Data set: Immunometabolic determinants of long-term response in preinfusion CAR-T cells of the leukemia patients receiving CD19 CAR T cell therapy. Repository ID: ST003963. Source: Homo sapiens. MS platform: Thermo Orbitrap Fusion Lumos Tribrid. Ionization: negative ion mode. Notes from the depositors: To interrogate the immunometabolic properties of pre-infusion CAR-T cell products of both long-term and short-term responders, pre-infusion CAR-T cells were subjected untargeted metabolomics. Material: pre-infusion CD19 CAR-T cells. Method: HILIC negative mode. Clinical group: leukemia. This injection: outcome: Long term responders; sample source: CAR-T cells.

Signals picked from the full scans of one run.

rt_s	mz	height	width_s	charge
441	91.0301	1.3e5	3	-
441	201.6850	1.3e5	9	3
441	335.0893	1.3e5	2	-
441	259.0729	1.0e5	3	-
441	267.0653	1.0e5	20	-
441	333.0738	1.0e5	7	-
441	288.9956	1.0e5	60	-
441	399.0813	8.9e4	3	-
441	295.0966	6.4e4	4	-
441	285.9996	5.6e4	8	-
441	251.0700	4.7e4	8	-
441	79.9552	4.4e4	6	-
441	105.0193	4.4e4	9	-
441	337.0510	4.3e4	5	-
441	193.0654	3.8e4	3	-
441	312.8228	3.5e4	45	-
441	191.1076	3.4e4	86	-
441	136.0068	3.4e4	5	-
441	377.0529	3.1e4	11	-
442	579.1753	2.5e5	4	1
442	79.9572	2.4e5	6	-
442	202.0962	2.3e5	6	-
442	661.1792	1.7e5	5	1
442	475.1903	1.5e5	4	1
442	287.0520	1.4e5	10	-
442	489.0341	1.2e5	5	1
442	178.2927	8.3e4	4	-
442	375.1270	4.6e4	5	-
442	474.9945	4.2e4	5	-
442	116.0254	1.9e5	11	-
442	129.0557	1.6e5	9	1
442	201.6824	1.5e5	5	3
442	453.1038	1.5e5	5	1
442	202.4718	1.1e5	4	-
442	232.9747	7.0e4	25	-
442	757.2539	6.9e4	3	-
442	89.8136	6.3e4	8	-
442	743.1820	6.2e4	6	-
442	236.5902	4.9e4	7	-
442	250.1446	4.4e4	65	-
